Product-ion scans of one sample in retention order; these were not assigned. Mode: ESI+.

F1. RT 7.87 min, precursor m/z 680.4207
strong (>30%): 680.4202
medium (5-30%): 123.0838 189.0730 665.5069 221.1770 325.1917 416.1673 377.3866 417.1858 418.1811 269.1269 362.8247 324.2003 325.0949 469.0722 305.1599 265.0580 621.2786 678.4613 232.1022 325.2634 274.9580 148.9894 250.1190 316.9674 304.2578 357.2387 260.1744

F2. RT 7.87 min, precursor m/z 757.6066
strong (>30%): 757.6073 380.3152 739.5886
medium (5-30%): 432.6903 740.5953 439.3872 546.6098 385.7481 372.7354 374.7360 434.6879 487.6977 380.7942 488.6579 440.4035 548.6210 383.7560 382.7890 455.2099 437.7834 580.7342 372.3065 438.7864 327.7922 486.6573 645.4052 404.2984 428.6934

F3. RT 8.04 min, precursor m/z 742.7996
strong (>30%): 367.7853 369.7815 365.7881 372.7432
medium (5-30%): 422.7827 424.7729 427.7418 364.8255 316.7880 420.7862 314.7773 184.0719 312.7828 118.0571 198.8657 309.8263 360.8336 366.8062 371.7729 311.8224 466.2306 477.7708 258.8157 370.7386 632.1218 256.8171 325.8551 370.6857

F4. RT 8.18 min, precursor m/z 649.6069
strong (>30%): 337.3079
medium (5-30%): 338.3124 336.2532 338.1119 337.2169 337.2708 337.1046 335.2971 603.3559 256.1538 64.0107 365.2528 498.2774 333.2063 391.1775 266.9746 280.8504 535.1938 559.2471 147.0501 307.7530 321.3396 373.1899 331.3872 251.1769 542.1557 254.8224 267.1175

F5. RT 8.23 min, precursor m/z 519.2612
strong (>30%): 519.2579
medium (5-30%): 231.1221 124.0760 333.0860 133.1026 251.0410 367.0399 157.1017 207.1342 115.0740 211.0405 123.1191 404.2056 175.1109 506.5462 148.0882 461.3336 220.1347 282.1373 457.3061 158.1124 163.1485 295.2446 147.0040 149.0914 185.0439 249.1248 207.0970

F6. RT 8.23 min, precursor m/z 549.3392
strong (>30%): 549.3340 509.2961 377.1953 437.2202 489.3139 524.2521 222.0500 211.1069 137.0532 168.0445 489.3606 162.8820 169.0237 290.2077 227.0747 267.0716 57.9142 523.2258 546.3991 135.1054 532.4189 207.0856 192.1771 239.1169 257.1310 268.9200 365.3054 181.0822

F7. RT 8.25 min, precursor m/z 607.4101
strong (>30%): 607.4111
medium (5-30%): 516.3555 129.0540 337.1052 517.3478 155.1296 544.2537 133.0970 239.2368 320.1074 292.2567 575.4724 335.1987 133.9733 393.2319 93.0693 164.9588 310.2090 198.8674 258.1553 277.1413 408.3135 515.3525 137.1068 311.2708 557.2878 242.1141 247.1539

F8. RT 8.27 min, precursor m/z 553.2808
strong (>30%): 553.2822
medium (5-30%): 451.2128 524.2388 550.2473 509.2908 510.2935 437.1959 525.2449
weak (<5%): 465.2380 477.2664 240.0246 535.2674 537.2698 506.5912 189.0923 522.2398 96.0442 183.0887 406.6964 422.2356 478.2744 287.1950 499.1425 185.1549 474.7294 190.0173 324.8658 235.0950

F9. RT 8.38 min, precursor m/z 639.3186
strong (>30%): 639.3186 566.2903
medium (5-30%): 579.2983 580.3035 479.2386 567.2960 480.2443 565.2842
weak (<5%): 565.2366 578.2487 232.0694 581.4015 343.8123 568.2915 493.2549 538.2713 447.2152 455.3594 611.2808 432.6835 608.2971 183.0648 461.7017 284.2943 433.2874 579.3901 251.7191 401.0364

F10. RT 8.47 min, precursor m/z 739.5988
strong (>30%): 739.5969 364.8236 378.3024 309.8210
medium (5-30%): 314.7785 362.8252 365.7881 369.7855 422.7810 417.8368 473.7902 256.8206 274.1113 337.0992 361.8628 418.7842 438.4197 469.3647 209.1271 483.0109 367.7801 719.8214 268.8936 420.7805 554.2083 266.1982 258.8186 315.0307

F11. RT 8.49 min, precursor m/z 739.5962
strong (>30%): 739.6022 378.2991 362.8273 364.8264 367.7819 369.7743
medium (5-30%): 314.7817 415.8372 360.8253 420.7856 370.7388 354.0974 419.8189 366.8175 366.8915 309.8272 624.2169 364.9370 473.7956 350.3183 254.8272 437.3660 224.8790 295.9623 272.8395 312.7856 256.8263 359.8678

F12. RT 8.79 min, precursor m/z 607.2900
strong (>30%): 607.2906 547.2616
medium (5-30%): 548.2703 605.2633 324.1714 589.4628 546.2564 281.7805 475.2496 577.3007 154.1040 240.0002 357.9159 343.2300 388.6848 505.2649 505.2263 592.2889 256.8190 447.2188 178.1227 211.0985 218.2221 321.2432 429.3940
weak (<5%): 294.1666 460.2357 550.2716

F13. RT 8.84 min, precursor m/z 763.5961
strong (>30%): 704.5238 705.5276
medium (5-30%): 706.5300 402.2982 707.5342
weak (<5%): 577.5082 546.6141 763.5939

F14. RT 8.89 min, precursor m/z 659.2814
strong (>30%): 659.2817
medium (5-30%): 541.2158 527.2006 91.0533 627.2550 172.1041 189.0895 629.2779 383.1392 542.2251 123.1147 171.1172 223.0940 245.1516 239.1876 323.1268 376.2639 627.5027 371.2258 657.4498 330.9345 598.2827 498.2234 627.5624 184.8871 143.0803 381.1341 109.0685

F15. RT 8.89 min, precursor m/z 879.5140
strong (>30%): 704.5206 705.5244
medium (5-30%): 763.6007 764.6005 704.5966 821.5554 402.2959 879.5155 96.9306 402.3903
weak (<5%): 556.6075 192.1826 823.5670 168.0290 824.4288 361.9886 513.0812 700.4612 125.1323 644.9913 611.1190 156.0719 517.2592 124.0874 226.8417 764.6941 775.5977 256.8173

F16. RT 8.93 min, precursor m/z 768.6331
strong (>30%): 768.6300 705.5252 706.5231
medium (5-30%): 704.5150 406.3284 608.5662 465.3988 577.5195 318.2753 403.3030 229.2074 552.6031 105.0640 448.4081 371.0923 316.7911 494.6503 229.1833 256.8228 428.7230 95.0887 371.2148 132.0888 706.3618 159.1216 408.3382 391.7556 147.1417

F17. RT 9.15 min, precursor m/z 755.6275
strong (>30%): 755.6273
medium (5-30%): 486.6634 394.3358 434.6891 432.6886 395.3376 490.6504 254.8221 488.6569 173.1279 378.7932 247.0945 127.1192 430.6974 487.6993 421.3295 312.8052 144.1404 428.7043 253.0672 412.3414 433.7420 422.3215 544.6266 227.1113 256.8206 546.6213 374.7424

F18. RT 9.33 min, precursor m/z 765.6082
strong (>30%): 706.5347 707.5363
medium (5-30%): 704.5055 256.8209 254.8212 492.6542 488.6573 490.6578 402.2928 446.6716 432.7119 314.2626 548.6060 180.0539 272.8264 176.0672 335.8491 598.5991 430.6997 556.5750 274.0558 127.1103 196.8611 434.7006 709.5375 441.7398 706.4139 727.5551

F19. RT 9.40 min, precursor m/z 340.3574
strong (>30%): 340.3564
medium (5-30%): 82.9446 80.9479 118.0702 203.1456 88.0734 112.0407 214.1215 216.1174 138.0628 276.1296 184.8872 167.0462 193.1733 303.3641 235.1011 244.1288 238.8835 336.1844 214.0953 227.0844 226.1149 167.0847 296.1608 297.1572 237.1140 229.0959 185.8886

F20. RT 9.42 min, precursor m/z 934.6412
strong (>30%): 527.3000 693.3635 637.3044 471.2411 749.4259 581.2422 694.3681 675.3558 638.3063
medium (5-30%): 472.2409 415.1769 583.3645 582.2463 731.4214 750.4213 416.1812 934.6536 563.2300 583.2349 529.3055 732.4154 676.3533 639.4298 619.2946 219.1701 528.3026 323.1839 751.4451

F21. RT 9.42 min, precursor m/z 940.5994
strong (>30%): 940.5965 471.2397 638.2949 751.4309
medium (5-30%): 675.3650 695.3594 750.4269 694.3680 416.1776 529.3033 639.3083 583.2507 527.2941 733.4231 734.4066 472.2428 749.4413 415.1700 490.4415 690.5442 936.6379 437.4518 752.4412 528.3051 161.1592 233.0152 696.3796 615.6840

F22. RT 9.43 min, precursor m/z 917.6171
strong (>30%): 527.2992 675.3524 415.1725 471.2411 637.2969 528.3028 563.2307
medium (5-30%): 581.2460 619.3007 693.3696 574.6058 731.4070 259.1680 582.2451 472.2361 694.3554 472.2737 529.3088 732.4261 169.0849 284.1180 791.5522 313.0063 254.0489 261.1764 530.0056 314.1115 286.9901

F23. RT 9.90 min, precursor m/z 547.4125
strong (>30%): 487.3905 547.4172 488.3929
medium (5-30%): 545.4111 385.2746 139.0760 545.3647 269.0342 498.9250 82.9454 189.0240 112.0933 345.1585 169.0847 161.1312 535.4646 175.1452 545.4695 125.0901 138.9097 215.1728 206.8912 369.8676 190.1187 331.0757 485.3869 274.1085 327.3859

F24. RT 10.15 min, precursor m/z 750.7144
strong (>30%): 374.7339 430.6953 432.6920 372.7379 428.6998 488.6547 376.7335 434.6929
medium (5-30%): 486.6603 427.7384 485.7018 256.8207 254.8266 371.7795 258.8132 573.4507 487.6920 482.7465 184.0720 483.6974 175.1306 369.7837 488.7061 322.8450 481.7069 378.7299 123.1149 672.4954

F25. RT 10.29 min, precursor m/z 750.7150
strong (>30%): 432.6980 430.6967 376.7357 374.7323 485.6932 428.7009 427.7357 483.7007 486.6559 488.6587 372.7351
medium (5-30%): 429.7361 425.7460 370.7429 423.7425 371.7785 378.7251 373.7742 480.7463 434.6895 487.6994 369.7810 367.7794 488.7207 173.1362 423.0460 87.0450 239.0899

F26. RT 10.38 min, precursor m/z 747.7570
strong (>30%): 374.7372 372.7386 430.6967 428.7040 425.7385 370.7402 376.7341 427.7377 369.7754
medium (5-30%): 312.7880 429.7372 371.7840 478.7424 423.7427 432.6883 256.8143 481.6956 314.7728 198.8591 640.5571 483.7009 89.0932 184.0688 367.7791 173.0392 338.1154 424.7783 479.7802

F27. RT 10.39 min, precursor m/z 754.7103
strong (>30%): 432.6908 430.6970 488.6570 490.6525 486.6577 434.6923 374.7349 428.6990 256.8176 699.5320 487.6877
medium (5-30%): 320.1449 372.7399 483.6986 492.6537 540.7169 429.7312 484.7415 254.8258 636.4985 436.6925 697.6555 427.7408 543.6421 442.9734 347.1114 639.5110 546.6156

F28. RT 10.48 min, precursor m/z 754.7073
strong (>30%): 490.6526 430.6957 488.6563 432.6950 434.6936 486.6580 492.6526 376.7315 256.8198
medium (5-30%): 485.7010 436.6923 428.7006 254.8236 487.6977 372.7372 483.7008 538.7072 312.7820 285.1305 374.7332 123.1104 211.0436 258.8189 418.1166 370.9481 261.2050 243.1795 431.7361

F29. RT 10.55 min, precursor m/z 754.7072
strong (>30%): 488.6565 432.6939 430.6957 490.6545 434.6889
medium (5-30%): 254.8216 256.8212 436.6817 487.6948 485.6931 374.7368 492.6633 546.6183 258.8162 539.6574 196.8629 376.7303 483.6992 372.7389 123.0399 629.3825 222.8742 428.7021 451.8032 441.1640 148.0619 227.2045 110.1050

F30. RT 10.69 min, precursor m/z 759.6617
strong (>30%): 490.6533 434.6894 256.8181 546.6153 488.6568 432.6970 430.6973 548.6105 372.7369 486.6638 254.8251
medium (5-30%): 374.7372 544.6107 312.7776 550.6006 526.2731 314.7885 604.5789 198.8631 83.9442 545.6611 491.6960 309.7055 383.7822 602.5848 384.8967 490.7134 439.7539

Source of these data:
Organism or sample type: Porites
Acquired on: maXis
Study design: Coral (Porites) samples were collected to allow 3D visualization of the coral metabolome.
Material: coral tissue
Project: 3D Coral Metabolomics
Repository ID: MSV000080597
